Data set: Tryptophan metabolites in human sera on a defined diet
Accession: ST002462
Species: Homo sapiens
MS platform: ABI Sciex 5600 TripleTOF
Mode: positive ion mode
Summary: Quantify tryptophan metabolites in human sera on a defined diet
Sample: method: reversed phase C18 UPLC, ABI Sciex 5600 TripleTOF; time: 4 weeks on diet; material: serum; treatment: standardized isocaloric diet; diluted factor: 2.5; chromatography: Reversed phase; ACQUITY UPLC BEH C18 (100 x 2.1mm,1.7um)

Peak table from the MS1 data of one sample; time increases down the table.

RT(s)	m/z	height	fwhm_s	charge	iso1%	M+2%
44	115.095	1.2e2	21	-	-	-
44	129.115	1.1e2	14	-	-	-
44	124.097	9.1e1	14	-	-	-
44	317.168	8.3e1	7	-	-	-
44	152.083	6.3e1	14	-	-	-
44	202.089	6.3e1	12	-	-	-
44	193.056	5.8e1	14	-	-	-
46	355.098	9.7e2	16	-	-	-
46	463.081	9.5e2	14	1	11	-
46	336.054	7.3e2	16	1	14	-
46	335.163	6.2e2	18	1	23	-
46	395.085	4.9e2	16	-	-	-
46	449.063	4.3e2	16	-	-	-
46	472.045	3.5e2	16	-	-	-
46	287.102	3.0e2	16	-	-	-
46	350.069	2.0e2	14	-	-	-
46	393.345	1.6e2	14	-	-	-
46	497.374	1.1e2	14	-	-	-
46	312.945	8.4e1	11	-	-	-
51	275.193	1.1e2	14	-	-	-
51	279.161	1.1e2	12	-	-	-
51	90.703	8.5e1	11	-	-	-
53	244.950	6.5e2	16	-	-	-
53	429.601	2.4e2	14	-	-	-
55	310.947	9.8e2	14	-	-	-
55	258.927	6.6e2	14	-	-	-
55	413.315	6.5e2	16	-	-	-
55	448.941	5.6e2	16	-	-	-
55	380.945	5.1e2	14	-	-	-
55	462.916	4.7e2	14	-	-	-
55	192.096	3.9e2	23	-	-	-
55	179.108	3.5e2	16	-	-	-
55	214.078	2.5e2	21	-	-	-
55	205.113	1.9e2	16	-	-	-
58	263.042	6.4e2	7	-	-	-
58	320.071	1.5e2	9	-	-	-
60	138.066	7.3e2	9	-	-	-
60	159.091	3.9e2	9	-	-	-
60	84.050	3.4e2	7	-	-	-
60	148.074	3.2e2	7	-	-	-
62	294.037	8.4e2	9	-	-	-
62	166.100	7.6e2	11	-	-	-
62	241.057	7.4e2	9	-	-	-
62	97.036	4.4e2	9	-	-	-
65	187.076	8.8e2	14	-	-	-
65	148.110	6.8e2	16	-	-	-
65	120.076	6.6e2	9	-	-	-
65	234.007	5.6e2	18	-	-	-
65	219.070	5.5e2	7	-	-	-
65	85.034	3.6e2	12	-	-	-
65	69.038	3.2e2	9	-	-	-
65	145.063	3.1e2	12	-	-	-
65	127.049	2.9e2	18	-	-	-
65	129.066	2.6e2	14	-	-	-
65	298.086	1.6e2	16	-	-	-
65	109.037	1.2e2	16	-	-	-
65	115.047	6.7e1	16	-	-	-
67	219.121	7.1e2	7	-	-	-
67	157.113	7.9e1	9	-	-	-
69	102.063	8.4e2	9	-	-	-
69	68.016	7.1e2	9	-	-	-
69	129.081	4.2e2	11	-	-	-
69	96.968	2.9e2	11	-	-	-
69	130.978	2.8e2	11	-	-	-
69	225.281	2.6e2	37	-	-	-
69	191.063	2.1e2	9	-	-	-
69	143.045	2.0e2	11	-	-	-
69	112.965	2.0e2	14	-	-	-
69	128.082	1.9e2	14	-	-	-
69	113.141	6.1e1	37	-	-	-
69	113.973	5.5e1	16	-	-	-
71	281.080	8.0e1	18	-	-	-
74	95.055	7.3e2	14	-	-	-
74	159.042	3.3e2	14	-	-	-
76	113.043	4.7e2	21	-	-	-
76	274.122	4.2e2	16	-	-	-
76	153.055	2.5e2	9	-	-	-
76	201.108	1.5e2	16	-	-	-
76	356.112	6.0e1	25	-	-	-
81	215.039	2.9e2	9	-	-	-
81	129.029	1.4e2	9	-	-	-
83	253.146	2.1e2	14	-	-	-
83	142.099	6.7e1	16	-	-	-
83	238.181	6.6e1	16	-	-	-
83	152.047	6.2e1	14	-	-	-
83	355.112	6.1e1	9	-	-	-
83	376.109	5.9e1	12	-	-	-
83	171.166	5.1e1	16	-	-	-
83	181.140	4.4e1	23	-	-	-
83	227.222	4.2e1	18	-	-	-
85	154.098	2.5e2	14	-	-	-
85	176.084	1.2e2	14	-	-	-
85	258.992	9.7e1	16	-	-	-
85	167.089	7.4e1	14	-	-	-
88	256.994	1.6e2	14	-	-	-
88	245.175	1.1e2	9	-	-	-
88	135.057	7.2e1	14	-	-	-
88	123.128	6.5e1	18	-	-	-
88	159.129	6.4e1	39	-	-	-
88	155.195	6.4e1	21	-	-	-
88	145.145	5.5e1	25	-	-	-
88	167.125	4.4e1	16	-	-	-
90	152.071	4.2e2	11	-	-	-
90	306.115	3.2e2	16	-	-	-
90	284.130	3.2e2	9	-	-	-
90	136.074	2.3e2	16	-	-	-
90	231.108	1.9e2	16	-	-	-
90	371.142	1.8e2	46	-	-	-
90	205.109	1.5e2	14	-	-	-
90	114.065	1.4e2	14	-	-	-
90	313.177	1.2e2	21	-	-	-
90	270.121	1.2e2	21	-	-	-
90	353.359	1.1e2	25	-	-	-
90	202.126	9.1e1	9	-	-	-
90	297.288	8.7e1	14	-	-	-
90	372.143	8.4e1	21	-	-	-
90	270.309	8.3e1	18	-	-	-
90	239.263	7.6e1	21	-	-	-
90	172.113	7.3e1	37	-	-	-
90	163.127	6.0e1	14	-	-	-
90	193.143	5.8e1	16	-	-	-
90	143.121	5.0e1	16	-	-	-
90	211.167	4.2e1	30	-	-	-
90	90.910	3.9e1	14	-	-	-
92	294.187	8.0e2	25	1	22	-
92	276.175	7.9e2	23	1	21	-
92	84.050	5.3e2	9	-	-	-
92	181.071	2.8e2	9	-	-	-
92	352.350	2.4e2	14	-	-	-
92	149.037	2.3e2	18	-	-	-
92	112.085	9.9e1	11	-	-	-
92	383.339	9.9e1	16	-	-	-
92	212.112	9.3e1	7	-	-	-
92	126.066	8.2e1	18	-	-	-
92	162.089	8.2e1	14	-	-	-
92	153.142	7.7e1	9	-	-	-
92	229.092	7.6e1	28	-	-	-
92	197.113	7.4e1	23	-	-	-
92	194.102	7.1e1	14	-	-	-
92	131.129	6.7e1	11	-	-	-
92	314.182	6.5e1	16	-	-	-
92	184.115	6.1e1	11	-	-	-
92	385.351	5.5e1	28	-	-	-
92	124.051	5.4e1	11	-	-	-
92	150.089	5.4e1	21	-	-	-
92	445.172	4.6e1	21	-	-	-
92	105.077	4.3e1	7	-	-	-
92	128.120	4.1e1	18	-	-	-
92	145.113	3.9e1	11	-	-	-
94	139.014	1.7e2	11	-	-	-
94	201.976	1.7e2	11	-	-	-
94	111.017	1.4e2	9	-	-	-
94	55.012	1.3e2	34	-	-	-
94	226.107	1.1e2	14	-	-	-
94	165.107	6.8e1	30	-	-	-
94	185.207	5.1e1	16	-	-	-
94	158.167	4.7e1	18	-	-	-
101	136.052	2.8e2	14	-	-	-
101	154.063	1.8e2	16	-	-	-
101	341.131	1.2e2	37	-	-	-
101	168.119	1.0e2	25	-	-	-
101	316.175	9.9e1	14	-	-	-
101	258.163	9.6e1	14	-	-	-
101	279.121	9.4e1	18	-	-	-
101	169.140	6.9e1	12	-	-	-
101	115.049	6.2e1	23	-	-	-
101	158.035	5.3e1	23	-	-	-
101	169.076	4.0e1	14	-	-	-
104	55.009	1.8e2	11	-	-	-
104	90.062	1.0e2	14	-	-	-
104	87.050	1.0e2	14	-	-	-
104	162.092	8.6e1	12	-	-	-
104	159.060	5.4e1	21	-	-	-
106	129.080	8.7e2	11	-	-	-
106	290.190	5.7e2	9	-	-	-
106	136.074	4.6e2	11	-	-	-
106	369.393	2.9e2	11	-	-	-
106	465.500	2.8e2	18	-	-	-
106	144.078	2.8e2	9	-	-	-
106	219.197	2.7e2	32	-	-	-
106	279.124	2.7e2	18	-	-	-
106	140.106	2.5e2	34	-	-	-
106	355.109	2.3e2	16	-	-	-
106	126.066	2.0e2	11	-	-	-
106	124.051	1.9e2	11	-	-	-
106	205.109	1.9e2	14	-	-	-
106	392.331	1.9e2	7	-	-	-
106	113.141	1.8e2	11	-	-	-
106	132.076	1.8e2	11	-	-	-
106	281.082	1.7e2	14	-	-	-
106	143.047	1.7e2	25	-	-	-
106	235.194	1.5e2	51	-	-	-
106	185.111	1.5e2	23	-	-	-
106	142.135	1.4e2	16	-	-	-
106	111.054	1.4e2	9	-	-	-
106	198.136	1.3e2	12	-	-	-
106	445.176	1.2e2	16	-	-	-
106	101.066	1.2e2	11	-	-	-
106	114.100	1.2e2	34	-	-	-
106	85.107	1.2e2	9	-	-	-
106	139.124	1.2e2	25	-	-	-
106	102.100	1.1e2	32	-	-	-
106	98.067	1.1e2	30	-	-	-
106	151.126	1.1e2	14	-	-	-
106	184.113	1.0e2	18	-	-	-
106	123.091	9.7e1	9	-	-	-
106	146.951	9.3e1	9	-	-	-
106	93.076	9.2e1	11	-	-	-
106	180.084	8.8e1	18	-	-	-
106	99.124	8.7e1	14	-	-	-
106	115.096	8.2e1	34	-	-	-
106	147.058	8.0e1	11	-	-	-
106	181.118	7.9e1	18	-	-	-
106	182.082	7.4e1	25	-	-	-
106	100.048	7.3e1	21	-	-	-
106	191.125	7.1e1	16	-	-	-
106	111.127	6.9e1	11	-	-	-
106	172.149	6.7e1	28	-	-	-
106	200.147	6.7e1	28	-	-	-
106	148.052	6.3e1	23	-	-	-
106	100.119	6.2e1	14	-	-	-
106	97.108	6.1e1	32	-	-	-
106	160.148	5.6e1	12	-	-	-
106	175.064	5.3e1	12	-	-	-
106	137.144	5.1e1	34	-	-	-
106	130.132	5.0e1	21	-	-	-
106	137.110	4.7e1	18	-	-	-
106	185.149	4.0e1	21	-	-	-
106	173.979	3.9e1	9	-	-	-
108	125.072	6.9e1	11	-	-	-
108	186.133	6.8e1	18	-	-	-
108	101.082	5.7e1	9	-	-	-
108	69.038	4.6e1	21	-	-	-
111	128.082	8.4e2	16	-	-	-
111	155.096	7.4e2	14	-	-	-
111	109.085	3.8e2	14	-	-	-
111	59.053	1.6e2	37	-	-	-
111	351.346	1.2e2	41	-	-	-
111	221.139	1.0e2	23	-	-	-
111	219.126	8.1e1	23	-	-	-
111	178.140	6.4e1	23	-	-	-
111	197.172	5.6e1	16	-	-	-
111	133.041	5.2e1	21	-	-	-
111	172.078	4.4e1	18	-	-	-
111	174.093	4.4e1	23	-	-	-
113	74.065	8.4e1	51	-	-	-
113	131.044	7.0e1	16	-	-	-
113	155.120	4.1e1	23	-	-	-
115	137.077	1.0e2	9	-	-	-
115	371.357	9.9e1	39	-	-	-
115	135.129	8.5e1	60	-	-	-
115	108.089	6.8e1	23	-	-	-
115	199.190	6.2e1	30	-	-	-
115	83.065	5.6e1	28	-	-	-
115	173.147	4.4e1	23	-	-	-
117	148.946	4.0e2	23	-	-	-
117	150.943	1.6e2	16	-	-	-
117	384.345	1.6e2	23	-	-	-
117	184.078	1.3e2	16	-	-	-
117	142.100	1.1e2	25	-	-	-
117	358.245	1.1e2	23	-	-	-
117	168.079	1.0e2	16	-	-	-
117	234.118	9.9e1	21	-	-	-
117	155.194	9.8e1	21	-	-	-
117	355.152	9.7e1	14	-	-	-
117	95.092	7.1e1	32	-	-	-
117	186.168	5.8e1	21	-	-	-
117	112.049	5.3e1	14	-	-	-
117	121.111	4.0e1	14	-	-	-
120	353.361	6.8e2	21	1	20	-
120	162.074	6.8e2	7	-	-	-
120	183.070	6.1e2	9	-	-	-
120	225.281	5.5e2	16	-	-	-
120	391.330	5.2e2	12	-	-	-
120	133.941	4.4e2	14	-	-	-
120	127.050	3.5e2	32	-	-	-
120	167.072	3.5e2	14	-	-	-
120	131.942	3.2e2	12	-	-	-
120	110.069	2.8e2	18	-	-	-
120	80.055	2.7e2	32	-	-	-
120	341.134	2.7e2	16	-	-	-
120	143.972	2.5e2	18	-	-	-
120	149.106	2.5e2	23	-	-	-
120	179.123	2.5e2	14	-	-	-
120	145.046	2.4e2	7	-	-	-
120	100.083	2.3e2	21	-	-	-
120	135.939	2.2e2	9	-	-	-
120	220.205	2.2e2	16	-	-	-
120	145.943	2.2e2	18	-	-	-
120	313.179	2.1e2	25	-	-	-
120	381.324	2.1e2	14	-	-	-
120	297.291	1.9e2	16	-	-	-
120	98.992	1.9e2	21	-	-	-
120	84.965	1.7e2	16	-	-	-
120	223.086	1.7e2	12	-	-	-
120	176.946	1.7e2	9	-	-	-
120	158.096	1.7e2	12	-	-	-
120	154.100	1.6e2	12	-	-	-
120	383.340	1.6e2	14	-	-	-
120	255.259	1.5e2	14	-	-	-
120	169.212	1.5e2	14	-	-	-
120	146.041	1.4e2	16	-	-	-
120	234.115	1.4e2	69	-	-	-
120	141.176	1.4e2	14	-	-	-
120	271.293	1.3e2	18	-	-	-
120	372.145	1.3e2	9	-	-	-
120	141.105	1.3e2	16	-	-	-
120	139.054	1.3e2	18	-	-	-
120	130.084	1.2e2	25	-	-	-
120	158.133	1.2e2	32	-	-	-
120	171.097	1.1e2	39	-	-	-
120	192.056	1.1e2	25	-	-	-
120	174.972	1.0e2	7	-	-	-
120	127.159	1.0e2	23	-	-	-
120	148.110	9.8e1	21	-	-	-
120	108.053	9.6e1	30	-	-	-
120	153.142	9.0e1	12	-	-	-
120	221.177	8.8e1	16	-	-	-
120	168.046	8.6e1	16	-	-	-
120	213.140	8.2e1	37	-	-	-
120	198.132	7.5e1	14	-	-	-
120	97.072	6.5e1	14	-	-	-
120	124.087	5.9e1	11	-	-	-
120	90.910	5.7e1	14	-	-	-
122	94.072	4.5e2	11	-	-	-
122	146.072	2.7e2	18	-	-	-
122	180.120	1.7e2	16	-	-	-
122	195.931	1.5e2	21	-	-	-
122	239.120	1.1e2	23	-	-	-
122	112.084	9.1e1	18	-	-	-
122	194.136	6.7e1	18	-	-	-
122	153.106	6.0e1	25	-	-	-
122	141.082	5.7e1	16	-	-	-
122	56.053	5.7e1	37	-	-	-
122	117.065	5.4e1	18	-	-	-
122	107.913	5.3e1	18	-	-	-
122	125.107	5.0e1	28	-	-	-
122	103.048	4.9e1	16	-	-	-
122	189.978	4.6e1	21	-	-	-
122	110.968	4.3e1	21	-	-	-
122	122.072	4.1e1	37	-	-	-
127	68.016	9.2e2	60	-	-	-
127	117.945	4.7e2	16	-	-	-
127	89.947	4.7e2	16	-	-	-
127	173.096	3.1e2	14	-	-	-
127	113.973	2.9e2	18	-	-	-
127	98.969	2.2e2	18	-	-	-
127	69.049	1.2e2	44	-	-	-
127	81.075	6.9e1	34	-	-	-
127	184.116	6.7e1	21	-	-	-
127	75.049	6.2e1	39	-	-	-
127	170.133	5.9e1	34	-	-	-
127	188.108	5.5e1	60	-	-	-
127	110.018	5.3e1	23	-	-	-
127	167.051	4.6e1	28	-	-	-
129	158.976	1.0e3	16	1	5	-
129	112.965	6.7e2	18	-	-	-
129	189.027	3.7e2	14	-	-	-
129	203.992	3.3e2	14	-	-	-
129	128.963	3.3e2	9	-	-	-
129	155.018	3.3e2	11	-	-	-
129	149.037	3.2e2	9	-	-	-
129	203.073	2.7e2	21	-	-	-
129	215.038	2.7e2	16	-	-	-
129	153.001	2.4e2	7	-	-	-
129	160.111	2.4e2	9	1	19	-
129	141.972	2.2e2	11	-	-	-
129	145.062	2.0e2	9	-	-	-
129	279.190	1.8e2	14	-	-	-
129	190.010	1.7e2	7	-	-	-
129	129.980	1.6e2	16	-	-	-
129	99.051	1.4e2	37	-	-	-
129	129.066	1.3e2	23	-	-	-
129	96.052	1.2e2	37	-	-	-
129	143.015	1.2e2	16	-	-	-
129	253.981	1.1e2	9	-	-	-
129	73.950	1.0e2	11	-	-	-
129	72.942	9.9e1	14	-	-	-
129	125.001	8.3e1	14	-	-	-
129	199.129	8.0e1	32	-	-	-
129	94.972	7.9e1	21	-	-	-
129	158.168	7.1e1	18	-	-	-
129	116.116	5.3e1	9	-	-	-
134	107.057	6.5e2	16	-	-	-
134	188.086	5.6e2	14	-	-	-
134	119.718	3.6e2	11	-	-	-
134	91.061	2.6e2	25	-	-	-
134	148.089	2.4e2	11	-	-	-
134	93.077	2.2e2	16	-	-	-
134	118.075	1.7e2	18	-	-	-
134	77.044	1.4e2	9	-	-	-
134	79.059	1.2e2	16	-	-	-
134	250.066	1.2e2	16	-	-	-
134	210.071	1.0e2	11	-	-	-
134	258.146	9.4e1	16	-	-	-
136	77.019	5.5e1	11	-	-	-
138	105.078	7.3e1	18	-	-	-
140	183.130	5.9e2	9	-	-	-
140	355.145	8.4e1	25	-	-	-
143	101.067	2.3e2	14	-	-	-
